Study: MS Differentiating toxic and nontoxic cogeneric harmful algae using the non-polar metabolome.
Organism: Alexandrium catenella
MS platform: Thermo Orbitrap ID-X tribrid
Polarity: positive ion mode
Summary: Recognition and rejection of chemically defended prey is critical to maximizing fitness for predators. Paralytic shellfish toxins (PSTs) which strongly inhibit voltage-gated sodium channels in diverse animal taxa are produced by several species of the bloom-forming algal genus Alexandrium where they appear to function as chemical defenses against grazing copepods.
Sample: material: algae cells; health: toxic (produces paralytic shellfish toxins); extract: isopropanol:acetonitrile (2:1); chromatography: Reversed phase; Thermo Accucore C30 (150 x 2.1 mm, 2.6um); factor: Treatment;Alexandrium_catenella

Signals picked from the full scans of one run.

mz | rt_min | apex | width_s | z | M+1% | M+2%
1090.864 | 6.84 | 1.2e6 | 4 | 1 | 60 | 33
1627.116 | 6.84 | 9.3e5 | 3 | 1 | 100 | 40
1104.880 | 6.84 | 9.2e5 | 3 | 1 | 50 | -
1211.110 | 6.84 | 7.9e5 | 2 | - | - | -
764.640 | 6.84 | 7.5e5 | 3 | 1 | 50 | -
891.527 | 6.84 | 5.9e5 | 3 | - | - | -
1012.782 | 6.84 | 4.5e5 | 4 | - | - | -
537.572 | 6.85 | 3.3e6 | 3 | 1 | 34 | 6
624.677 | 6.85 | 2.6e6 | 3 | 1 | 43 | -
889.631 | 6.85 | 1.7e6 | 3 | 1 | 41 | -
1007.289 | 6.85 | 1.6e6 | 2 | 1 | 85 | 72
638.692 | 6.85 | 1.4e6 | 4 | 1 | 42 | -
860.698 | 6.85 | 1.3e6 | 3 | 1 | 63 | -
640.588 | 6.85 | 1.2e6 | 3 | 1 | 42 | -
912.706 | 6.85 | 1.1e6 | 3 | 1 | 80 | -
834.682 | 6.85 | 9.3e5 | 3 | 1 | 55 | -
896.677 | 6.85 | 7.9e5 | 5 | - | - | -
1070.838 | 6.85 | 7.8e5 | 4 | 1 | 89 | -
1202.917 | 6.85 | 7.2e5 | 3 | 1 | 52 | -
858.718 | 6.85 | 6.6e5 | 3 | - | - | -
904.761 | 6.85 | 5.9e5 | 5 | 1 | 67 | -
944.790 | 6.85 | 4.9e5 | 5 | 1 | 78 | -
955.700 | 6.85 | 4.8e5 | 3 | - | - | -
1218.366 | 6.85 | 4.4e5 | 2 | - | - | -
1215.978 | 6.85 | 4.3e5 | 4 | - | - | -
1054.807 | 6.85 | 3.9e5 | 3 | 1 | 84 | -
1176.901 | 6.86 | 3.8e6 | 4 | 1 | 80 | 34
954.755 | 6.86 | 2.3e6 | 3 | 1 | 72 | 23
968.770 | 6.86 | 1.5e6 | 3 | 1 | 70 | 48
1005.715 | 6.86 | 1.5e6 | 4 | 1 | 90 | -
870.661 | 6.86 | 1.2e6 | 4 | - | - | -
796.703 | 6.86 | 1.1e6 | 3 | 1 | 67 | -
828.672 | 6.86 | 9.9e5 | 5 | - | - | -
1031.731 | 6.86 | 7.9e5 | 3 | - | - | -
897.680 | 6.86 | 7.7e5 | 3 | - | - | -
1084.854 | 6.86 | 5.6e5 | 3 | 1 | 90 | -
890.687 | 6.86 | 5.3e5 | 7 | 1 | 69 | -
770.687 | 6.86 | 4.5e5 | 2 | - | - | -
413.266 | 6.86 | 3.9e5 | 4 | - | - | -
1122.785 | 6.87 | 4.1e6 | 3 | 1 | 80 | 28
910.750 | 6.87 | 1.2e6 | 4 | 1 | 81 | -
930.776 | 6.87 | 9.7e5 | 4 | 1 | 60 | -
650.692 | 6.87 | 6.1e5 | 2 | - | - | -
898.750 | 6.87 | 5.1e5 | 9 | - | - | -
563.587 | 6.87 | 4.8e5 | 4 | - | - | -
1173.931 | 6.87 | 4.5e5 | 4 | - | - | -
1096.854 | 6.87 | 4.0e5 | 3 | - | - | -
922.692 | 6.88 | 1.6e6 | 3 | 1 | 57 | 19
1196.834 | 6.88 | 1.2e6 | 3 | 1 | 64 | -
1851.349 | 6.88 | 1.1e6 | 3 | - | - | -
946.692 | 6.88 | 1.0e6 | 3 | 1 | 71 | -
1853.358 | 6.88 | 9.4e5 | 3 | - | - | -
990.755 | 6.88 | 8.4e5 | 4 | 1 | 83 | -
1178.865 | 6.88 | 7.3e5 | 3 | 1 | 52 | -
960.766 | 6.88 | 6.4e5 | 6 | 1 | 70 | 37
816.672 | 6.88 | 5.7e5 | 4 | 1 | 58 | -
1214.974 | 6.88 | 4.6e5 | 5 | - | - | -
1749.303 | 6.89 | 3.7e6 | 3 | 1 | 108 | 82
888.708 | 6.89 | 3.0e6 | 3 | 1 | 66 | -
859.657 | 6.89 | 2.7e6 | 3 | - | - | -
842.687 | 6.89 | 1.7e6 | 4 | 1 | 71 | -
1754.259 | 6.89 | 1.3e6 | 3 | 1 | 97 | 64
850.713 | 6.89 | 1.2e6 | 4 | 1 | 72 | -
541.425 | 6.89 | 1.0e6 | 4 | - | - | -
853.575 | 6.89 | 8.2e5 | 4 | 1 | 42 | -
838.713 | 6.89 | 8.0e5 | 7 | 1 | 53 | -
874.675 | 6.89 | 7.9e5 | 3 | - | - | -
913.769 | 6.89 | 7.5e5 | 4 | - | - | -
844.645 | 6.89 | 5.9e5 | 3 | - | - | -
1032.735 | 6.89 | 4.9e5 | 7 | - | - | -
831.669 | 6.89 | 4.1e5 | 5 | - | - | -
876.729 | 6.90 | 2.7e6 | 3 | 1 | 53 | -
826.714 | 6.90 | 2.4e6 | 4 | 1 | 33 | -
820.646 | 6.90 | 1.3e6 | 4 | 1 | 63 | -
1010.780 | 6.90 | 1.1e6 | 2 | - | - | -
942.755 | 6.90 | 9.9e5 | 4 | 1 | 61 | -
874.692 | 6.90 | 8.9e5 | 4 | 1 | 81 | -
1673.272 | 6.90 | 8.5e5 | 2 | 1 | 87 | -
891.748 | 6.90 | 8.5e5 | 4 | - | - | -
1096.802 | 6.90 | 7.9e5 | 4 | 1 | 51 | -
830.688 | 6.90 | 6.5e5 | 4 | - | - | -
978.776 | 6.90 | 5.8e5 | 3 | - | - | -
912.765 | 6.90 | 5.6e5 | 4 | - | - | -
1850.489 | 6.90 | 4.5e5 | 4 | - | - | -
984.765 | 6.91 | 3.9e6 | 8 | - | - | -
1652.212 | 6.91 | 2.4e6 | 3 | 1 | 111 | 61
1172.906 | 6.91 | 1.1e6 | 3 | 1 | 84 | 39
986.771 | 6.91 | 1.1e6 | 6 | - | - | -
890.745 | 6.91 | 8.5e5 | 4 | - | - | -
996.777 | 6.91 | 8.2e5 | 7 | - | - | -
960.823 | 6.91 | 6.1e5 | 3 | 1 | 77 | -
1371.032 | 6.91 | 5.9e5 | 4 | 1 | 81 | 65
928.797 | 6.91 | 5.3e5 | 4 | - | - | -
905.588 | 6.91 | 4.4e5 | 4 | - | - | -
906.591 | 6.91 | 4.3e5 | 4 | - | - | -
1166.865 | 6.91 | 2.2e6 | 3 | 1 | 89 | 42
928.739 | 6.91 | 1.5e6 | 3 | 1 | 70 | -
770.629 | 6.91 | 6.6e5 | 4 | - | - | -
1053.795 | 6.91 | 4.3e5 | 8 | - | - | -
1184.895 | 6.91 | 3.8e5 | 2 | - | - | -
1010.781 | 6.92 | 1.7e6 | 7 | 1 | 71 | -
978.812 | 6.92 | 1.4e6 | 3 | 1 | 58 | -
863.616 | 6.92 | 1.1e6 | 3 | 1 | 48 | -
954.718 | 6.92 | 7.7e5 | 4 | 1 | 96 | -
913.689 | 6.92 | 5.3e5 | 4 | 1 | 74 | -
808.645 | 6.92 | 5.3e5 | 9 | - | - | -
840.610 | 6.92 | 4.6e5 | 4 | - | - | -
992.828 | 6.92 | 4.3e5 | 5 | - | - | -
989.821 | 6.92 | 4.0e5 | 4 | - | - | -
1002.812 | 6.92 | 3.8e5 | 2 | - | - | -
985.769 | 6.93 | 2.9e6 | 8 | - | - | -
932.734 | 6.93 | 1.2e6 | 5 | 1 | 62 | -
989.721 | 6.93 | 6.1e5 | 9 | 1 | 87 | -
751.562 | 6.93 | 5.2e5 | 13 | - | - | -
921.654 | 6.93 | 4.9e5 | 3 | - | - | -
970.807 | 6.93 | 4.8e5 | 7 | - | - | -
1003.779 | 6.93 | 4.5e5 | 8 | - | - | -
413.266 | 6.93 | 4.1e5 | 7 | - | - | -
1203.920 | 6.93 | 4.0e5 | 3 | - | - | -
1052.792 | 6.93 | 3.9e5 | 7 | - | - | -
889.632 | 6.94 | 3.0e6 | 4 | 1 | 57 | -
931.700 | 6.94 | 2.2e6 | 7 | 1 | 68 | 21
905.684 | 6.94 | 1.0e6 | 7 | 1 | 56 | -
780.629 | 6.94 | 9.7e5 | 8 | 1 | 54 | -
1209.908 | 6.94 | 8.8e5 | 4 | 1 | 93 | 32
860.734 | 6.94 | 8.2e5 | 5 | 1 | 57 | -
915.648 | 6.94 | 6.0e5 | 3 | - | - | -
1214.863 | 6.94 | 6.0e5 | 3 | 1 | 74 | -
995.789 | 6.94 | 4.3e5 | 3 | - | - | -
994.786 | 6.94 | 4.0e5 | 4 | - | - | -
744.593 | 6.94 | 4.0e5 | 3 | - | - | -
1179.920 | 6.94 | 3.8e5 | 4 | - | - | -
1116.880 | 6.94 | 3.7e5 | 4 | - | - | -
936.766 | 6.94 | 3.7e5 | 2 | - | - | -
1192.881 | 6.95 | 4.2e6 | 4 | 1 | 77 | 22
954.755 | 6.95 | 3.9e6 | 4 | 1 | 72 | 24
968.770 | 6.95 | 2.7e6 | 4 | 1 | 70 | -
980.770 | 6.95 | 6.9e5 | 3 | 1 | 91 | -
1052.828 | 6.95 | 5.9e5 | 8 | 1 | 97 | -
997.826 | 6.95 | 5.6e5 | 8 | - | - | -
972.707 | 6.95 | 5.5e5 | 3 | 1 | 71 | -
768.672 | 6.95 | 5.2e5 | 4 | 1 | 57 | -
458.420 | 6.95 | 5.2e5 | 17 | - | - | -
1478.091 | 6.95 | 5.1e5 | 3 | 1 | 119 | 61
1292.385 | 6.95 | 4.3e5 | 3 | - | - | -
1066.843 | 6.95 | 4.0e5 | 3 | 1 | 73 | -
1044.802 | 6.96 | 3.5e6 | 4 | 1 | 86 | 42
988.739 | 6.96 | 3.2e6 | 4 | - | - | -
982.749 | 6.96 | 2.4e6 | 4 | 1 | 66 | -
794.687 | 6.96 | 1.1e6 | 4 | 1 | 66 | -
1008.765 | 6.96 | 1.1e6 | 5 | - | - | -
553.441 | 6.96 | 6.3e5 | 4 | 1 | 57 | -
1828.354 | 6.96 | 5.7e5 | 3 | 1 | 48 | -
810.719 | 6.96 | 5.7e5 | 4 | - | - | -
797.649 | 6.96 | 5.6e5 | 5 | - | - | -
338.342 | 6.96 | 5.1e5 | 34 | - | - | -
1903.381 | 6.96 | 4.0e5 | 2 | 1 | 120 | 109
864.766 | 6.96 | 3.9e5 | 7 | - | - | -
799.643 | 6.96 | 3.9e5 | 4 | - | - | -
902.736 | 6.97 | 1.1e6 | 5 | - | - | -
974.802 | 6.97 | 4.2e5 | 6 | - | - | -
946.771 | 6.98 | 3.5e6 | 3 | 1 | 60 | -
840.729 | 6.98 | 1.3e6 | 4 | 1 | 53 | -
948.708 | 6.98 | 9.8e5 | 4 | 1 | 72 | -
1271.001 | 6.98 | 7.7e5 | 3 | 1 | 74 | 32
896.676 | 6.98 | 7.1e5 | 2 | 1 | 41 | -
1777.334 | 6.98 | 6.6e5 | 3 | 1 | 140 | 97
876.708 | 6.98 | 5.2e5 | 3 | - | - | -
1782.289 | 6.98 | 4.3e5 | 3 | 1 | 111 | 87
1108.324 | 6.98 | 3.8e5 | 3 | - | - | -
1218.948 | 6.99 | 3.5e6 | 4 | 1 | 92 | 39
884.734 | 6.99 | 2.5e6 | 8 | 1 | 59 | -
1081.308 | 6.99 | 2.5e6 | 4 | 1 | 98 | 87
925.711 | 6.99 | 2.4e6 | 4 | 1 | 47 | 16
1016.849 | 6.99 | 2.1e6 | 4 | 1 | 71 | 24
1030.864 | 6.99 | 1.3e6 | 4 | 1 | 74 | -
976.817 | 6.99 | 1.1e6 | 3 | 1 | 75 | -
846.661 | 6.99 | 9.6e5 | 6 | 1 | 83 | -
878.745 | 6.99 | 9.5e5 | 5 | 1 | 56 | -
1009.769 | 6.99 | 8.5e5 | 7 | - | - | -
1313.048 | 6.99 | 8.0e5 | 4 | 1 | 126 | 49
890.724 | 6.99 | 7.8e5 | 3 | 1 | 79 | -
796.645 | 6.99 | 7.8e5 | 5 | - | - | -
173.449 | 6.99 | 7.3e5 | 3 | - | - | -
996.823 | 6.99 | 6.8e5 | 8 | - | - | -
889.690 | 6.99 | 6.4e5 | 4 | - | - | -
1651.288 | 6.99 | 6.3e5 | 2 | 1 | 134 | 77
1373.069 | 6.99 | 5.5e5 | 4 | 1 | 106 | -
1010.838 | 6.99 | 5.3e5 | 7 | 1 | 67 | -
1095.324 | 6.99 | 5.0e5 | 4 | 1 | 99 | 56
855.590 | 6.99 | 5.0e5 | 3 | - | - | -
1078.843 | 6.99 | 4.0e5 | 5 | - | - | -
1028.792 | 6.99 | 4.0e5 | 5 | - | - | -
948.786 | 7.00 | 2.2e6 | 3 | 1 | 66 | 17
822.661 | 7.00 | 1.0e6 | 3 | 1 | 70 | -
899.695 | 7.00 | 9.5e5 | 8 | - | - | -
868.703 | 7.00 | 8.3e5 | 4 | 1 | 71 | -
930.754 | 7.00 | 5.9e5 | 4 | - | - | -
854.687 | 7.00 | 4.8e5 | 3 | - | - | -
1656.243 | 7.00 | 4.3e5 | 3 | 1 | 129 | -
